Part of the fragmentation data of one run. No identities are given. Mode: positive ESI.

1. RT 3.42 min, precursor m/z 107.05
mass	105.0450	105.0702	107.0494
Abundance	2	32	100

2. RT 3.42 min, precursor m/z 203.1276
mass	107.0857	119.0857	125.0961	135.0804	143.1063	147.1168	153.0908	157.1222	171.1016	185.1324	203.1273
Abundance	27	3	100	17	5	4	13	6	3	3	24

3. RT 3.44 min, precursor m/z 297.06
mass	109.0763	158.9760	172.9916	176.0384	197.0603	199.0750	200.9866	209.0958	211.0751	213.0907	219.0803	223.0750	225.0907	233.0956	237.0906	238.0983	250.0988	251.1064	251.1426	255.0079	261.1268	279.1373
Abundance	5	17	4	8	5	23	13	4	38	13	6	41	7	5	100	4	6	16	4	10	18	69

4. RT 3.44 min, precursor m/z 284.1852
mass	105.0338	106.0373	107.0494	108.0528	133.0647	134.0683	148.0835	163.0750	163.9630	189.1267	190.1299	192.9641	204.9991	236.0637	244.0637	248.1711	249.1485
Abundance	43	5	96	61	4	5	4	100	4	6	5	14	4	4	5	4	7

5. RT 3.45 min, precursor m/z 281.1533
mass	107.0494	107.0860	127.1119	133.0648	137.0963	147.0439	147.0803	155.1064	159.0803	177.0908	183.0806	197.0595	199.0751	201.0333	205.0855	211.0751	213.0906	225.0907	239.1062	241.0647	263.1438	281.1525
Abundance	4	2	7	3	2	12	2	2	2	5	2	24	13	3	6	100	4	33	11	2	4	30

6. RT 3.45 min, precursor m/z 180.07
mass	105.0338	106.0374	112.9914	115.0069	133.0172	151.0276	173.0482	174.9846
Abundance	100	3	2	7	21	8	3	3

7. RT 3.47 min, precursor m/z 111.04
mass	111.0444	111.0806	111.1175
Abundance	36	100	3

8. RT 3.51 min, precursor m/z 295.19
mass	107.0857	109.1014	119.0855	121.1013	123.0805	125.0597	125.0960	127.1116	133.1012	135.1167	147.1166	149.1323	151.1114	163.1118	179.1063	181.1223	191.1066	209.1169	259.1696	277.1811	277.2121	295.1876
Abundance	27	14	20	30	21	25	17	29	23	18	19	16	18	25	17	17	26	100	13	23	21	26

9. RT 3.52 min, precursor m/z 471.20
mass	107.0494	131.0493	133.0647	137.0595	147.0439	147.0802	157.0646	161.0595	162.0674	163.0752	185.0959	201.0907	215.1065	216.1144	229.0859	235.0753	249.1273	255.1011	261.0232	267.1009	277.1216	309.1478
Abundance	16	4	21	26	6	11	5	23	20	10	14	4	4	5	10	18	9	12	5	16	18	100

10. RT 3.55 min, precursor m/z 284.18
mass	105.0338	106.0370	125.0663	143.0114	156.9928	163.0750	215.0241	220.9928	221.0148	244.0626
Abundance	42	14	4	4	4	100	4	5	4	9

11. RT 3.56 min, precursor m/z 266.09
mass	105.0337	106.0372	130.9789	146.9739	148.9897	150.9839	163.0751	182.9739	191.0156	194.9740	200.9845	205.0156	207.0309	209.0257	212.9842	235.0046	253.0152	254.0187
Abundance	100	3	16	2	8	14	29	15	4	3	5	3	4	5	10	30	52	3

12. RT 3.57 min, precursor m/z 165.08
mass	105.0337	105.0702	106.0371	107.0395	116.9662	118.9631	119.0855	137.0960	139.9820	141.9781	147.1167	165.0807
Abundance	79	2	84	100	5	9	3	2	4	58	4	100

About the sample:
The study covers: Homo sapiens, Felis catus
Acquired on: qExactive
Study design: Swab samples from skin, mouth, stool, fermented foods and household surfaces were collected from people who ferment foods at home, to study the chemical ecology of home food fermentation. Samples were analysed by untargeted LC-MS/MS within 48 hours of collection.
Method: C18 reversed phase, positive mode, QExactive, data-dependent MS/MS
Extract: 70% methanol swab extract
Study: Fermentation Festival Samples GNPS
